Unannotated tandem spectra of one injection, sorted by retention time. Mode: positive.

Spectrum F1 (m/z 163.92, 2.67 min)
57.16;29
58.99;38
71.91;25
92.62;6
97.93;32
98.43;10
103.98;20
106.93;25
107.07;8
107.43;20
115.94;30
116.90;20
117.01;9
117.02;27
120.91;30
124.94;31
125.94;33
125.95;24
133.94;100
134.90;50
134.94;20
135.91;25
142.95;93
143.00;21
143.45;23
143.97;19
148.31;18
160.87;13

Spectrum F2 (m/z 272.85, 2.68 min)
59.02;13
73.50;38
116.90;41
127.04;44
130.97;30
133.03;44
150.86;51
158.88;32
164.19;5
165.98;40
172.97;31
198.88;52
198.92;43
212.86;43
216.88;100
222.98;45
228.87;25
230.88;42
234.88;63
244.87;38
260.98;39
272.82;23

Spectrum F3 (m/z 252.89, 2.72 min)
62.09;26
72.15;22
108.97;22
118.97;23
135.91;26
137.93;33
157.34;27
161.40;28
164.87;32
168.88;27
174.66;24
179.27;28
197.89;28
198.87;100
199.87;33
200.89;23
208.86;23
209.89;28
216.88;66
217.59;32
217.88;24
224.37;27
234.88;71
235.86;26
236.90;51
239.88;31
240.99;23
252.88;22

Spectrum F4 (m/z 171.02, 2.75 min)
56.39;5
61.30;35
63.66;20
88.98;19
97.93;20
97.97;24
106.93;19
115.93;5
115.97;19
116.90;100
133.94;8
134.90;40
138.91;16
142.94;27
152.91;26

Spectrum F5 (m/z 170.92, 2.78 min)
90.87;25
97.97;43
98.43;15
106.22;38
107.52;55
115.93;43
116.90;48
124.94;58
125.94;53
129.97;92
131.89;31
131.95;39
131.98;22
132.87;24
133.94;52
134.34;44
134.90;100
134.94;40
135.91;55
137.41;50
141.01;54
142.95;46
147.97;52
152.91;84
153.95;43
155.91;50
158.23;29
161.94;55

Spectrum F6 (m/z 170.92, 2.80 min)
63.25;24
86.28;40
106.93;9
114.92;33
115.93;65
116.90;100
116.96;14
117.03;9
125.44;30
126.93;26
127.91;28
131.63;28
133.53;37
133.94;78
134.45;31
134.90;51
134.92;30
136.91;34
138.94;14
138.97;33
141.01;26
142.94;38
142.96;43
143.87;14
152.91;29
154.95;30
156.92;29
170.92;28

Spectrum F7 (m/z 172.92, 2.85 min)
105.94;46
106.94;48
112.94;44
114.96;49
116.44;63
116.90;100
118.89;47
124.53;63
124.94;40
129.98;57
131.00;37
131.98;71
133.94;62
134.44;57
134.90;78
135.91;64
136.91;46
138.91;60
142.94;82
145.45;57
147.98;48
152.91;53
152.97;42
155.26;35
155.42;58
156.92;69
160.04;37
163.92;45

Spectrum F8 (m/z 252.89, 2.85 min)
45.23;37
52.59;43
59.02;35
103.04;52
115.98;46
119.91;41
125.05;36
130.97;56
135.93;61
156.84;45
164.54;40
165.76;36
178.92;43
183.86;81
189.90;62
198.87;83
199.88;40
200.86;41
200.88;38
201.81;42
201.89;36
216.88;81
217.87;38
218.87;58
234.89;99
235.88;49
236.88;62
252.88;100

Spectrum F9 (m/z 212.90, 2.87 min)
89.93;38
97.93;46
102.93;50
106.94;100
115.94;51
116.90;46
120.90;47
121.96;26
122.92;34
124.96;45
127.91;26
128.97;38
133.94;32
134.90;33
137.90;26
138.91;36
138.95;30
142.94;29
143.44;30
145.91;36
152.91;41
158.93;33
168.93;26
174.94;29
182.91;33
184.92;34
186.88;28
194.92;37

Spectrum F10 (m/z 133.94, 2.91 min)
48.27;78
68.66;47
88.92;78
91.27;86
97.93;94
116.90;100
121.05;73
133.94;100
134.09;53

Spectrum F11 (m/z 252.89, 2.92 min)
65.91;25
81.04;35
97.96;33
101.31;29
112.96;32
128.59;41
156.93;33
158.99;26
164.94;30
168.99;29
176.89;36
177.74;26
178.86;26
180.32;29
183.86;61
196.88;29
198.87;88
199.87;30
202.85;35
204.88;46
208.88;35
210.88;37
216.87;100
217.91;26
230.87;24
232.87;31
234.88;74
235.87;60

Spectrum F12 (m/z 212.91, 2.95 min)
48.47;49
85.04;50
86.79;66
97.93;89
104.93;50
111.01;40
116.44;64
120.92;57
122.92;54
124.94;69
125.02;38
125.90;36
133.95;100
134.44;49
134.90;40
134.92;69
139.99;60
153.05;37
156.93;56
157.91;60
158.89;48
161.92;47
168.93;42
170.87;42
176.85;60
176.94;41
194.85;42
212.86;48

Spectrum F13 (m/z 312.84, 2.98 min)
109.07;33
127.84;23
151.14;47
169.13;35
170.89;26
180.93;34
193.74;29
203.86;39
205.88;40
224.87;27
232.35;37
246.80;46
249.04;29
258.03;27
258.82;100
260.35;32
261.05;25
270.84;30
276.83;93
276.86;28
277.83;31
279.04;32
286.83;34
290.82;75
294.84;35
294.88;28
296.83;26
308.81;26

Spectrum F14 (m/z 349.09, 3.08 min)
58.04;12
106.43;11
137.01;21
186.87;17
197.83;10
231.18;16
234.90;15
238.85;14
244.36;21
253.39;16
255.30;16
259.48;11
264.83;9
272.81;17
272.85;12
274.80;10
281.35;10
282.83;9
286.87;14
288.79;14
290.81;9
290.86;10
300.82;12
304.09;11
314.82;15
329.53;11
330.29;12
349.09;100

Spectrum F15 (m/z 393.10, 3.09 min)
81.43;28
115.05;37
116.33;29
148.99;35
150.08;42
151.40;20
154.21;41
208.85;47
232.98;39
245.81;38
246.83;37
254.82;37
269.84;23
278.07;34
306.30;58
309.09;21
318.79;54
332.79;43
346.77;38
347.09;44
353.75;47
359.16;48
365.97;18
372.76;21
374.74;25
391.05;28
391.13;51
393.10;100

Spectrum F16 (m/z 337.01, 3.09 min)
112.96;40
118.05;39
138.98;62
141.77;43
153.24;25
206.86;32
211.79;33
218.92;44
225.86;30
229.88;34
230.89;40
239.04;29
239.90;30
250.88;35
258.83;32
261.34;22
273.30;43
274.07;27
275.91;26
276.83;35
278.83;39
281.90;52
282.69;36
294.84;100
306.96;42
307.88;27
312.84;27
335.05;31

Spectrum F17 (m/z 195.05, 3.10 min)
95.94;29
96.00;10
97.96;26
99.95;32
101.92;30
105.23;4
114.92;31
120.91;29
138.91;32
148.98;29
152.92;35
154.61;32
156.92;100
156.94;31
164.44;33
168.90;28
170.98;24
171.48;19
174.92;69
176.92;26
186.91;28
192.92;31

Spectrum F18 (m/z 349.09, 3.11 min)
50.49;15
66.62;20
175.06;27
193.89;20
202.59;16
205.08;17
206.00;21
214.89;21
217.04;17
220.90;21
224.09;19
224.87;20
254.80;23
256.79;19
266.05;17
268.88;25
272.83;18
276.83;32
276.96;19
279.83;25
282.83;18
290.82;20
293.10;25
299.84;26
300.82;18
331.70;25
344.77;22
349.09;100

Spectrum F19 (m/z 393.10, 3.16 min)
115.02;21
148.98;27
159.03;17
160.10;18
182.03;19
204.88;17
207.05;15
228.67;19
233.01;13
240.83;21
246.04;16
255.31;13
267.79;17
274.14;14
290.85;18
293.47;11
293.83;20
294.78;20
295.11;12
308.81;16
312.82;15
346.77;14
348.75;21
354.77;12
390.15;13
393.04;14
393.10;100
393.29;18

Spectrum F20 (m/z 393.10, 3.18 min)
129.06;7
136.18;6
148.98;13
191.40;4
200.56;4
212.90;5
223.59;5
237.92;7
239.02;5
240.33;4
242.37;5
269.56;4
274.81;4
289.75;4
289.85;5
290.77;5
291.55;4
294.84;5
310.79;4
312.79;5
330.27;6
330.29;5
340.95;6
343.18;4
359.76;6
362.81;4
371.25;4
393.10;100

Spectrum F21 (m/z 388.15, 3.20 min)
132.04;34
148.99;30
178.06;25
179.08;40
180.91;22
196.09;48
205.08;100
208.89;37
224.83;46
233.97;34
238.81;37
239.01;28
268.85;32
279.85;24
281.82;34
282.80;33
294.10;25
294.81;29
301.80;40
310.78;31
315.85;47
316.83;32
319.81;24
321.30;45
336.83;26
358.81;30
359.13;32
368.78;37

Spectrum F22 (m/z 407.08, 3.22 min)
85.74;41
165.01;46
192.84;60
202.41;67
222.84;47
227.86;52
235.83;66
279.04;43
295.13;41
303.08;58
304.82;45
308.83;47
311.31;48
311.82;63
312.82;48
316.09;55
330.97;42
331.64;52
344.84;47
349.09;100
351.11;59
358.12;57
359.16;46
360.42;51
372.29;43
381.78;46
407.07;78
407.11;57

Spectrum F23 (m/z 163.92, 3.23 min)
88.93;35
92.47;37
97.93;48
106.94;46
107.93;37
108.97;62
115.86;28
115.94;48
116.90;37
116.93;56
124.94;100
126.94;45
127.91;10
131.00;36
132.92;36
133.79;49
133.95;35
134.90;32
136.91;38
138.15;33
148.99;45

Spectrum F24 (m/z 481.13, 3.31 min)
106.35;8
114.85;1
166.94;6
200.06;10
226.95;8
270.89;6
281.09;8
288.84;12
368.78;6
373.21;10
398.08;7
402.96;10
410.99;8
432.73;6
436.28;9
439.64;8
439.71;8
457.70;12
461.02;6
479.10;8
479.15;10
481.13;100

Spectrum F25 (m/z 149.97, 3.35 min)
116.90;95
122.03;100
138.91;86

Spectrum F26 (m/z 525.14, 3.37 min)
172.97;30
212.09;14
217.21;18
240.99;17
253.11;17
296.78;16
302.09;16
312.76;22
322.71;9
337.08;17
353.78;15
375.06;22
391.46;22
392.83;13
405.68;20
416.70;31
420.74;16
429.73;18
435.74;22
439.04;12
443.87;22
446.74;10
450.70;12
461.20;27
487.81;15
501.29;21
525.14;100
525.44;15

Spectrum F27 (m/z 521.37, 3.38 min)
131.02;67
133.05;80
134.05;87
177.06;55
240.84;68
302.94;60
303.08;85
309.10;60
337.03;55
370.77;55
416.36;77
421.30;100
428.81;65
438.77;75
444.91;85
445.77;92
451.37;73
451.86;72
452.42;60
474.68;70
480.34;65
480.84;68
491.35;65
498.36;75
504.15;68
507.36;68
507.87;60
511.65;62

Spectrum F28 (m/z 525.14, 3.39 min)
101.03;5
165.76;4
169.05;3
282.06;3
284.02;3
318.82;4
320.49;2
338.78;3
341.78;4
343.93;6
387.53;5
389.86;3
390.80;4
395.75;4
403.75;5
419.86;3
421.76;2
429.23;5
447.70;4
460.97;5
471.69;3
472.84;3
488.77;3
506.66;3
515.26;3
523.19;4
525.14;100
525.29;3

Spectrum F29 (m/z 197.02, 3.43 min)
61.08;22
80.47;20
83.52;20
94.85;21
96.48;18
106.97;23
116.90;23
119.33;18
120.92;21
121.74;21
122.99;19
130.52;20
130.93;21
131.94;24
134.91;19
135.01;20
135.44;19
138.92;52
140.91;21
156.92;60
157.92;22
159.08;23
161.75;19
166.91;19
174.93;100
175.93;25
176.93;20
181.90;20

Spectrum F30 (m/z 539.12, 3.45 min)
149.00;46
168.99;56
240.99;43
267.04;46
277.97;45
348.39;53
350.77;48
351.33;57
362.40;44
377.37;44
379.76;48
384.77;52
386.38;46
392.79;42
395.87;43
396.85;41
405.21;53
415.72;48
417.75;54
422.76;54
424.35;70
424.87;51
428.74;46
430.74;51
447.73;45
510.13;54
537.13;53
539.12;100

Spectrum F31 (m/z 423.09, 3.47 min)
100.24;32
118.24;32
131.51;27
132.04;40
145.77;33
161.02;27
179.07;26
190.84;28
197.00;34
199.01;30
205.08;100
206.08;34
207.05;27
223.85;31
241.01;73
242.00;29
247.88;47
258.88;33
267.05;37
278.98;42
297.01;45
310.89;30
330.80;40
333.07;29
338.30;41
365.04;28
404.22;36
421.13;76

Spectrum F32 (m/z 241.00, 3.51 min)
98.05;41
98.95;47
101.93;39
111.08;41
111.74;61
116.90;43
117.02;43
127.04;32
128.95;52
133.00;43
134.91;100
136.93;37
148.87;46
154.92;39
158.97;56
159.02;84
163.87;41
170.87;45
172.89;30
176.89;50
181.85;35
184.92;38
201.39;44
204.90;46
204.96;44
210.82;47
216.87;37
222.99;41

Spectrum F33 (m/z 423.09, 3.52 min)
53.76;17
58.71;14
70.88;14
116.23;16
125.54;14
136.02;13
146.78;12
147.05;17
154.61;12
175.18;13
178.07;56
179.08;27
205.08;100
206.08;27
213.83;18
241.00;34
260.06;13
261.08;15
273.83;13
289.04;12
313.12;17
316.11;20
322.80;13
329.81;20
330.11;12
377.10;12
382.81;14
388.39;14

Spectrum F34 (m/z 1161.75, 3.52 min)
47.23;6
66.53;5
127.06;6
136.99;8
152.58;5
159.02;7
181.00;19
210.29;7
212.83;5
218.79;7
219.35;10
226.95;5
240.90;5
241.00;100
242.01;25
242.04;6
243.00;7
244.66;5
411.04;6
814.54;6
854.41;6
867.40;8
884.01;5
920.87;7
943.50;6
943.73;11
944.76;6
962.94;8

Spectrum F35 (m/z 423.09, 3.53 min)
114.15;8
129.11;9
143.84;12
159.02;16
178.07;24
182.00;10
182.44;11
189.01;9
204.98;8
205.07;100
206.08;27
207.04;8
218.55;10
226.89;11
232.86;8
241.00;35
259.07;10
292.38;15
294.79;11
305.03;8
313.11;9
314.27;9
323.13;8
342.08;9
342.25;8
343.53;11
393.70;10
421.13;15

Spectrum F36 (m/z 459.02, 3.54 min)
54.93;23
60.78;20
107.48;25
109.07;17
112.99;17
127.96;18
134.97;17
151.90;18
159.02;17
180.99;59
182.00;19
214.12;19
214.87;20
225.50;23
241.00;100
242.01;20
243.01;20
243.56;19
250.96;22
256.35;23
285.90;19
290.07;20
324.82;19
332.89;25
353.33;21
366.78;18
368.78;23
416.70;20

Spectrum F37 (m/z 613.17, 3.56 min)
128.40;8
132.04;9
159.03;10
165.05;6
241.00;8
354.11;6
364.96;5
410.72;8
430.54;9
431.27;6
433.68;5
442.40;7
452.38;6
458.69;8
472.81;7
482.18;9
484.73;5
496.66;6
500.92;6
510.65;7
517.72;5
526.15;9
531.15;6
564.10;8
572.71;8
576.07;5
613.17;100
613.23;8

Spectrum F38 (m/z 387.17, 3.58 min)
47.37;7
58.16;8
77.35;8
121.01;7
131.04;8
140.61;7
156.88;6
158.33;6
178.07;34
178.11;7
205.07;100
206.08;14
214.98;8
230.91;7
232.90;6
238.85;8
249.05;6
256.83;7
290.81;7
290.91;7
291.32;9
295.12;9
297.81;6
303.30;6
306.80;9
323.72;6
337.80;8
344.96;6

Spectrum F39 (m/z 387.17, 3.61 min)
52.64;6
101.79;7
120.82;7
124.05;8
124.09;6
138.35;6
148.43;6
158.86;8
175.33;9
177.38;8
178.07;29
196.07;6
204.53;7
205.07;100
206.08;37
207.07;7
223.09;6
264.32;7
273.81;8
275.04;8
289.54;7
300.81;7
302.32;7
307.81;6
326.29;7
329.80;8
364.80;6
387.24;7

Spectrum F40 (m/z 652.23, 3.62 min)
61.99;58
131.03;75
133.05;96
134.05;64
135.01;91
177.07;38
205.08;78
263.88;62
288.55;69
398.99;91
408.72;60
425.24;75
459.79;82
468.71;44
472.97;100
476.07;84
477.76;58
480.29;95
484.24;100
492.70;62
500.80;49
500.89;60
505.26;85
524.91;53
527.09;69
540.59;51
588.56;64
635.20;73

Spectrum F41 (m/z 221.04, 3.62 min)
113.99;50
122.91;35
126.92;47
128.99;29
134.91;100
138.77;30
144.01;46
147.95;45
148.98;23
150.91;47
159.95;36
161.92;35
170.92;35
175.06;33
176.89;18
185.90;45
188.92;31
194.86;24
209.06;46

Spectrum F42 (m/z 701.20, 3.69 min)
160.03;20
223.10;20
319.06;18
324.83;14
346.78;21
428.75;13
462.33;21
463.29;17
516.71;12
524.83;10
544.58;10
576.58;10
587.70;12
589.55;14
618.01;5
626.67;17
647.10;11
652.59;10
663.85;13
668.76;9
682.25;15
689.13;10
701.19;100

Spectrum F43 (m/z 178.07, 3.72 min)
65.47;26
96.42;5
100.93;37
101.92;52
116.91;43
120.94;59
122.92;38
123.92;60
126.90;55
133.94;100
134.90;68
136.00;23
140.92;42
154.94;19
156.70;18
157.91;42
158.92;97
159.92;23
161.49;16
163.51;10

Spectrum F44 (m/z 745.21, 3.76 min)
89.04;24
116.03;35
428.73;10
441.67;19
446.74;17
454.71;15
460.67;15
495.70;18
519.67;14
522.11;19
526.64;26
532.63;25
540.64;15
556.61;19
568.64;11
570.78;19
584.61;22
598.55;15
598.67;13
611.57;23
623.61;21
636.64;4
650.56;12
665.18;19
745.21;100

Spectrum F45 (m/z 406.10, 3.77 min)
103.05;5
133.06;6
135.08;7
155.06;6
205.08;6
240.54;6
243.86;5
267.12;6
282.81;7
293.79;6
296.08;6
296.85;7
303.80;6
309.10;5
311.90;6
313.83;6
320.86;8
322.82;6
336.79;6
339.12;6
348.76;5
350.77;6
373.28;6
376.80;8
403.59;10
406.04;5
406.10;100
406.17;6

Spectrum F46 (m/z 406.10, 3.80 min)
124.04;14
133.05;24
139.31;17
146.05;14
178.07;17
187.01;12
198.03;16
209.02;14
214.86;12
223.03;13
229.88;15
240.12;13
245.05;12
251.88;14
282.77;18
290.82;15
292.94;14
296.81;13
298.99;15
304.80;12
322.87;16
328.79;13
348.42;13
367.97;14
369.92;13
391.09;13
403.59;14
406.10;100

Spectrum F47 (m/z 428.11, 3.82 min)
46.62;16
84.05;15
133.04;13
144.05;15
166.04;19
206.08;14
212.03;13
228.57;19
301.00;13
301.04;13
302.00;19
326.93;14
327.95;13
328.86;15
340.45;15
348.28;14
356.78;17
357.83;16
364.07;14
371.07;16
380.76;17
383.30;13
386.30;17
406.56;15
425.09;17
425.13;18
426.11;22
428.11;100

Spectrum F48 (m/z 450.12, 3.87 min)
79.30;12
124.04;12
135.64;14
144.04;18
146.06;12
166.05;15
166.55;13
209.69;12
210.05;13
228.04;13
285.35;17
297.87;13
306.54;16
340.83;14
341.13;13
348.07;12
352.91;13
355.05;12
364.78;12
376.76;12
386.77;13
391.18;13
396.09;12
404.06;13
414.74;12
443.06;19
448.11;14
450.12;100

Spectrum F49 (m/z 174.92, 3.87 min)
71.29;26
95.02;32
98.95;24
99.93;47
115.93;29
116.89;30
118.91;26
119.86;29
120.90;41
120.91;40
120.99;28
121.92;33
122.92;27
124.94;27
126.94;39
127.91;43
131.97;38
134.91;40
138.91;62
138.94;100
139.92;42
140.92;70
146.00;34
152.91;32
156.92;62
158.92;39
159.01;29
174.92;86

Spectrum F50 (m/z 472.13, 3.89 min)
62.37;16
63.82;17
123.01;21
133.05;22
166.05;21
177.06;19
222.01;20
230.03;17
305.79;23
316.86;19
338.77;16
342.83;19
366.77;19
368.78;16
389.94;19
401.27;19
409.87;20
413.09;18
425.26;22
426.25;18
427.21;22
430.59;20
438.94;16
447.62;21
469.12;35
469.23;16
472.13;100
472.20;25

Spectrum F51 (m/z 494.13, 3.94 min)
108.05;21
133.05;16
144.04;17
153.55;18
168.97;19
177.07;17
188.05;19
210.05;28
233.88;20
245.06;18
286.99;20
344.83;16
347.74;29
367.78;20
371.03;18
374.80;19
381.24;20
408.82;18
409.23;22
410.74;16
440.66;20
453.90;22
468.74;17
470.24;18
473.68;17
492.26;16
494.14;100
494.21;16

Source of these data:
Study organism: Bryozoans and Tunicates
Acquired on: maXis
Study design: Benthic interaction samples (mostly bryozoans and tunicates) were collected from ARMS plates in Moorea.
Preparation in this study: Extracted with ethyl acetate and methanol; UPLC-MS/MS on a Bruker maXis qTOF.
Extract: ethyl acetate and methanol
Setting: ARMS plates, Moorea, Pacific Ocean
Method: UPLC-MS/MS qTOF maXis
Data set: Moorea Interactions 2014 UPLC-MS/MS qTOF Maxis
